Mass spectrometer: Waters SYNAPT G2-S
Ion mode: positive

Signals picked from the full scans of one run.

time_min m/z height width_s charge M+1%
0.36 192.939 1.9e2 14 - -
0.61 142.948 2.2e3 17 - -
0.70 180.986 6.2e2 20 - -
0.76 123.055 1.9e3 12 - -
0.76 114.091 1.8e3 15 - -
0.76 218.987 1.7e3 12 - -
0.76 274.953 1.5e3 29 - -
0.76 158.093 1.1e3 20 - -
0.76 196.963 6.3e2 45 - -
0.76 142.123 6.3e2 37 - -
0.84 154.061 1.6e3 20 - -
0.84 258.979 1.5e3 20 - -
0.84 169.060 1.4e3 20 - -
0.84 170.080 1.3e3 32 - -
0.84 142.939 1.3e3 17 - -
0.84 228.085 6.7e2 33 - -
0.89 356.947 2.1e3 12 - -
0.89 235.080 1.5e3 20 - -
0.89 124.051 1.3e3 15 - -
0.89 469.102 1.3e3 15 - -
0.89 423.146 1.2e3 25 - -
0.89 183.076 1.0e3 20 - -
0.89 366.176 7.6e2 23 - -
0.89 299.932 6.0e2 20 - -
0.95 190.016 1.2e3 28 - -
0.95 229.032 1.2e3 48 - -
0.95 245.097 1.1e3 15 - -
0.95 313.084 7.7e2 40 - -
0.95 128.071 7.1e2 32 - -
1.03 383.093 2.2e3 16 - -
1.03 230.102 1.9e3 15 - -
1.03 197.005 1.6e3 16 - -
1.03 261.094 1.4e3 33 - -
1.03 269.111 1.3e3 20 - -
1.03 184.097 1.3e3 23 - -
1.03 124.991 1.0e3 16 - -
1.03 170.042 1.0e3 13 - -
1.03 168.980 8.9e2 16 - -
1.03 200.128 7.7e2 28 - -
1.03 339.093 7.4e2 16 - -
1.03 459.135 4.7e2 45 - -
1.09 218.047 1.9e3 21 - -
1.09 163.087 1.8e3 16 - -
1.09 267.078 1.4e3 21 - -
1.09 221.089 1.3e3 28 - -
1.09 213.087 1.2e3 16 - -
1.09 256.092 9.2e2 40 - -
1.09 227.139 8.8e2 16 - -
1.09 259.078 7.5e2 28 - -
1.09 408.125 6.4e2 16 - -
1.09 102.013 5.0e2 32 - -
1.09 289.089 4.2e2 20 - -
1.17 169.047 2.2e3 16 - -
1.17 253.116 1.7e3 20 - -
1.17 121.065 1.5e3 16 - -
1.17 182.045 1.3e3 20 - -
1.17 280.092 1.2e3 25 - -
1.17 119.016 1.1e3 13 - -
1.17 191.036 9.5e2 28 - -
1.17 123.092 7.5e2 36 - -
1.17 215.088 5.5e2 21 - -
1.17 215.971 5.3e2 20 - -
1.17 118.921 4.0e2 28 - -
1.23 169.134 2.1e3 12 - -
1.23 167.082 1.6e3 16 - -
1.23 182.996 1.1e3 28 - -
1.23 165.016 1.0e3 20 - -
1.23 199.082 9.2e2 28 - -
1.23 271.042 7.3e2 15 - -
1.23 395.079 5.0e2 20 - -
1.30 104.071 1.8e3 15 - -
1.30 243.041 1.8e3 15 - -
1.30 143.082 1.6e3 20 - -
1.30 151.061 1.2e3 15 - -
1.30 185.042 1.2e3 15 - -
1.30 177.957 4.5e2 40 - -
1.36 359.034 1.7e3 16 - -
1.36 273.060 1.2e3 23 - -
1.36 173.961 6.3e2 40 - -
1.36 193.930 5.8e2 36 - -
1.42 140.082 2.2e3 12 - -
1.42 233.113 2.0e3 12 - -
1.42 187.108 1.8e3 28 - -
1.42 194.960 1.4e3 25 - -
1.42 186.056 1.0e3 32 - -
1.42 150.970 7.5e2 33 - -
1.42 413.265 7.2e2 40 - -
1.42 259.075 5.6e2 20 - -
1.42 115.070 5.5e2 16 - -
1.42 115.966 4.7e2 33 - -
1.42 144.992 4.6e2 36 - -
1.50 295.089 2.1e3 20 - -
1.50 142.065 1.4e3 21 - -
1.50 303.986 1.4e3 16 - -
1.50 244.060 1.3e3 15 - -
1.50 137.988 1.3e3 40 - -
1.50 190.933 1.1e3 36 - -
1.56 195.912 1.5e3 28 - -
1.56 158.081 8.7e2 20 - -
1.56 268.909 8.6e2 28 - -
1.56 215.102 8.2e2 28 - -
1.56 151.923 5.6e2 28 - -
1.56 218.928 5.3e2 28 - -
1.56 130.967 5.1e2 28 - -
1.64 113.964 1.5e3 49 - -
1.69 160.097 1.5e3 17 - -
1.77 160.076 2.2e3 45 - -
1.77 191.082 1.9e3 17 - -
1.83 169.049 2.2e3 45 - -
1.83 193.097 1.9e3 37 - -
1.83 125.071 1.9e3 25 - -
1.83 297.094 1.8e3 29 - -
1.83 380.094 1.7e3 37 - -
1.83 168.102 1.6e3 46 - -
1.89 260.091 2.3e3 25 - -
1.89 287.108 2.2e3 29 - -
1.89 243.083 2.2e3 29 - -
1.89 141.054 2.1e3 24 - -
1.89 294.134 1.9e3 50 - -
1.89 378.079 1.9e3 34 - -
1.89 417.137 1.8e3 38 - -
1.89 250.070 1.6e3 33 - -
1.89 408.126 1.6e3 33 - -
1.89 380.134 1.6e3 21 - -
1.98 258.113 2.2e3 37 - -
1.98 264.123 2.1e3 41 - -
1.98 295.078 2.1e3 21 - -
1.98 339.068 2.1e3 34 - -
1.98 285.093 2.0e3 29 - -
1.98 183.065 2.0e3 41 - -
1.98 438.137 2.0e3 25 - -
1.98 216.102 1.8e3 25 - -
1.98 441.136 1.8e3 54 - -
1.98 214.086 1.3e3 50 - -
2.04 410.143 2.1e3 21 - -
2.04 278.101 2.0e3 58 - -
2.04 467.114 1.5e3 24 - -
2.04 394.111 1.4e3 54 - -
2.04 244.063 1.2e3 29 - -
2.12 222.076 2.2e3 36 - -
2.12 443.151 1.7e3 53 - -
2.12 248.128 1.2e3 34 - -
2.18 235.095 1.8e3 58 - -
2.18 161.059 1.7e3 71 - -
2.26 435.123 1.5e3 34 - -
2.32 278.139 1.8e3 36 - -
2.32 449.142 1.2e3 37 - -
2.38 113.986 2.2e3 34 - -
2.38 421.109 2.0e3 78 - -
2.38 247.058 1.8e3 34 - -
2.38 183.101 1.7e3 33 - -
2.38 286.107 1.5e3 34 - -
2.38 149.096 1.4e3 71 - -
2.38 431.094 1.1e3 41 - -
2.38 467.147 1.1e3 36 - -
2.46 203.069 1.7e3 41 - -
2.46 453.174 1.7e3 34 - -
2.46 403.100 1.3e3 34 - -
2.46 177.091 1.3e3 62 - -
2.46 279.120 1.0e3 22 - -
2.46 405.077 7.8e2 45 - -
2.52 477.136 2.2e3 25 - -
2.52 419.094 2.2e3 29 - -
2.52 317.100 2.0e3 25 - -
2.52 429.171 2.0e3 37 - -
2.52 405.115 1.9e3 22 - -
2.52 471.180 1.5e3 24 - -
2.52 332.112 1.4e3 29 - -
2.52 167.106 1.0e3 34 - -
2.60 277.142 1.5e3 20 - -
2.60 195.100 1.3e3 25 - -
2.66 447.123 2.2e3 29 - -
2.66 121.065 2.1e3 66 - -
2.66 365.119 2.1e3 37 - -
2.66 119.086 2.1e3 41 - -
2.66 133.065 1.8e3 37 - -
2.66 145.065 1.8e3 20 - -
2.66 337.162 1.5e3 29 - -
2.66 257.079 1.1e3 69 - -
2.66 424.163 8.6e2 44 - -
2.74 279.094 1.4e3 73 - -
2.80 239.125 1.9e3 42 - -
2.80 145.101 1.5e3 29 - -
2.80 274.106 1.4e3 69 - -
2.86 343.133 1.9e3 33 - -
2.86 297.129 1.5e3 37 - -
2.86 202.086 1.1e3 25 - -
2.86 133.101 1.0e3 69 - -
2.86 151.112 5.0e2 80 - -
2.94 161.096 2.1e3 54 - -
2.94 425.105 1.6e3 25 - -
2.94 467.151 1.6e3 17 - -
2.94 301.073 1.2e3 74 - -
2.94 189.054 1.1e3 29 - -
2.94 123.044 9.0e2 29 - -
2.94 273.074 8.4e2 17 - -
2.94 183.064 8.3e2 36 - -
3.00 219.101 1.7e3 45 - -
3.00 316.153 1.2e3 36 - -
3.00 201.125 1.1e3 33 - -
3.00 235.132 1.0e3 32 - -
3.00 217.122 8.8e2 45 - -
3.00 182.057 8.8e2 25 - -
3.00 203.107 8.7e2 57 - -
3.00 273.110 8.3e2 48 - -
3.00 299.146 7.8e2 20 - -
3.00 175.112 7.6e2 54 - -
3.00 455.185 6.7e2 40 - -
3.00 134.060 6.4e2 29 - -
3.08 217.083 2.1e3 17 - -
3.08 475.118 1.3e3 33 - -
3.08 223.061 1.1e3 17 - -
3.08 353.119 1.0e3 52 - -
3.08 141.069 9.4e2 52 - -
3.08 210.112 4.6e2 24 - -
3.14 107.049 2.2e3 28 - -
3.14 374.252 1.4e3 33 - -
3.14 136.931 1.3e3 178 - -
3.22 287.146 1.9e3 37 - -
3.22 232.100 1.8e3 17 - -
3.22 233.012 1.4e3 32 - -
3.22 201.956 8.2e2 37 - -
3.22 429.114 7.3e2 25 - -
3.22 465.135 5.7e2 28 - -
3.22 159.080 4.1e2 40 - -
3.27 409.145 2.3e3 28 - -
3.27 273.167 2.1e3 17 - -
3.27 137.096 1.6e3 33 - -
3.27 319.116 1.1e3 33 - -
3.27 125.986 1.1e3 287 - -
3.27 279.157 1.1e3 37 - -
3.27 291.119 1.1e3 24 - -
3.27 297.166 1.0e3 28 - -
3.27 180.101 9.6e2 28 - -
3.27 153.022 8.3e2 37 - -
3.27 352.210 7.6e2 45 - -
3.33 277.105 2.3e3 20 - -
3.33 259.095 2.0e3 40 - -
3.33 229.141 2.0e3 25 - -
3.33 225.124 9.2e2 49 - -
3.33 467.188 5.4e2 45 - -
3.41 435.128 2.1e3 15 - -
3.41 209.079 1.9e3 17 - -
3.41 455.192 9.6e2 25 - -
3.41 114.971 8.0e2 68 - -
3.41 214.086 6.5e2 20 - -
3.41 330.135 6.4e2 28 - -
3.41 117.959 3.9e2 44 - -
3.47 147.077 2.3e3 21 - -
3.47 126.971 1.6e3 210 - -
3.47 219.064 1.0e3 28 - -
3.47 173.095 5.3e2 69 - -
3.47 214.987 5.2e2 65 - -
3.47 115.039 4.6e2 32 - -
3.55 191.940 2.0e3 178 - -
3.55 401.141 1.7e3 25 - -
3.55 335.144 1.0e3 24 - -
3.55 179.990 6.6e2 45 - -
3.61 231.100 1.7e3 17 - -
3.61 341.157 9.3e2 37 - -
3.61 329.099 8.4e2 52 - -
3.61 213.023 8.2e2 24 - -
3.61 316.115 5.9e2 21 - -
3.61 205.122 3.7e2 20 - -
3.69 217.086 2.2e3 20 - -
3.69 317.136 1.2e3 28 - -
3.69 421.112 1.2e3 37 - -
3.69 152.986 8.8e2 89 - -
3.69 143.086 7.2e2 45 - -
3.75 445.109 2.0e3 25 - -
3.75 271.151 1.8e3 28 - -
3.75 443.152 1.1e3 48 - -
3.80 423.125 2.1e3 25 1 19
3.80 273.076 2.0e3 17 - -
3.80 237.934 3.6e2 25 - -
3.88 367.136 2.1e3 17 - -
3.88 461.104 2.0e3 28 - -
3.88 339.141 5.9e2 25 - -
3.94 215.127 1.8e3 32 - -
3.94 311.146 1.8e3 32 - -
3.94 263.125 4.8e2 17 - -
4.02 398.149 1.3e3 28 - -
4.02 455.185 1.1e3 33 - -
4.02 182.058 9.3e2 17 - -
4.02 523.248 8.3e2 21 - -
4.02 303.079 8.2e2 24 - -
4.02 251.093 6.2e2 53 - -
4.02 217.123 3.3e2 25 - -
4.08 287.092 2.0e3 28 - -
4.08 167.106 2.0e3 25 - -
4.08 219.062 3.7e2 24 - -
4.08 299.087 3.3e2 48 - -
4.16 247.132 1.7e3 20 - -
4.16 232.997 1.0e3 33 - -
4.16 115.965 9.0e2 105 - -
4.16 163.111 5.4e2 41 - -
4.16 465.171 4.1e2 32 - -
4.16 393.116 3.4e2 40 - -
4.22 118.065 1.8e3 17 - -
4.22 146.059 1.4e3 25 - -
4.22 261.107 1.1e3 32 - -
4.22 435.124 8.6e2 33 - -
4.22 159.116 8.4e2 61 - -
4.22 239.087 4.2e2 45 - -
4.22 187.126 4.0e2 113 - -
4.22 153.056 3.9e2 40 - -
4.22 140.986 3.9e2 28 - -
4.22 169.048 3.6e2 17 - -
4.22 138.989 3.5e2 104 - -
4.28 387.160 1.5e3 33 - -
4.28 138.055 9.6e2 28 - -
4.28 268.096 7.5e2 41 - -
4.28 141.959 7.5e2 48 - -
4.28 282.221 3.4e2 45 - -
4.36 301.162 2.0e3 23 - -
4.36 144.992 1.1e3 190 - -
4.36 177.127 1.0e3 20 - -
4.36 181.986 3.1e2 28 - -
4.41 356.243 1.8e3 21 - -
4.41 147.117 1.7e3 23 - -
4.41 317.211 1.5e3 25 - -
4.41 275.126 1.1e3 53 - -
4.41 175.112 8.1e2 45 - -
4.41 239.139 7.4e2 28 - -
4.41 237.935 5.0e2 76 - -
4.41 459.122 4.6e2 33 - -
4.41 189.126 4.5e2 33 - -
4.41 220.112 4.0e2 41 - -
4.49 167.917 1.5e3 100 - -
4.49 247.096 1.2e3 28 - -
4.49 235.131 1.1e3 25 - -
4.49 209.939 9.6e2 121 - -
4.49 180.985 3.3e2 32 - -
4.49 279.865 3.2e2 72 - -
4.49 101.940 2.8e2 72 - -
4.55 293.134 2.1e3 20 - -
4.55 405.115 1.5e3 32 - -
4.55 159.956 7.6e2 76 - -
4.55 453.169 6.7e2 53 - -
4.55 177.090 5.4e2 28 - -
4.63 229.141 2.0e3 15 - -
4.63 457.201 1.7e3 36 - -
4.63 229.086 1.6e3 20 - -
4.63 486.232 1.3e3 28 1 25
4.63 376.186 7.5e2 15 - -
4.69 445.108 8.5e2 25 - -
4.69 207.101 8.4e2 23 - -
4.69 269.910 8.1e2 93 - -
4.69 179.990 7.3e2 72 - -
4.69 288.920 5.9e2 28 - -
4.69 239.957 5.4e2 56 - -
4.69 227.883 5.1e2 81 - -
4.69 471.181 4.6e2 23 - -
4.69 177.958 4.4e2 36 - -
4.69 216.940 4.0e2 53 - -
4.69 220.934 2.9e2 60 - -
4.69 135.993 2.8e2 40 - -
4.74 112.956 1.4e3 164 - -
4.74 151.922 1.2e3 161 - -
4.74 287.098 7.2e2 28 - -
4.74 427.156 6.6e2 23 - -
4.74 166.958 5.3e2 76 - -
4.74 184.885 4.8e2 72 - -
4.74 209.943 4.1e2 36 - -
4.74 261.112 3.6e2 44 - -
4.74 226.965 2.3e2 40 - -
4.82 180.101 1.3e3 13 - -
4.82 467.186 8.7e2 28 - -
4.82 131.950 5.4e2 161 - -
4.82 197.080 5.2e2 20 - -
4.82 469.164 5.0e2 28 - -
4.82 247.891 4.7e2 48 - -
4.82 475.114 3.3e2 36 - -
4.82 161.132 2.4e2 25 - -
4.88 195.066 1.9e3 20 - -
4.88 317.212 1.8e3 31 - -
4.88 289.102 1.7e3 28 - -
4.88 138.964 6.9e2 156 - -
4.96 253.143 1.5e3 31 - -
4.96 236.938 1.3e3 81 - -
4.96 421.109 1.0e3 12 - -
4.96 102.013 1.0e3 198 - -
4.96 277.141 9.1e2 41 - -
4.96 277.107 4.5e2 56 - -
4.96 261.130 4.1e2 51 - -
4.96 188.938 3.4e2 63 - -
4.96 193.916 3.3e2 49 - -
4.96 266.915 3.2e2 68 - -
5.02 407.129 1.6e3 20 - -
5.02 286.921 7.4e2 72 - -
5.02 142.966 7.2e2 121 - -
5.02 149.907 5.3e2 64 - -
5.02 270.908 5.3e2 64 - -
5.02 287.102 3.2e2 28 - -
5.02 130.008 3.0e2 64 - -
5.02 192.928 2.9e2 48 - -
5.02 112.967 2.8e2 56 - -
5.10 245.894 2.2e3 89 - -
5.10 423.126 2.2e3 15 - -
5.10 299.128 2.1e3 16 - -
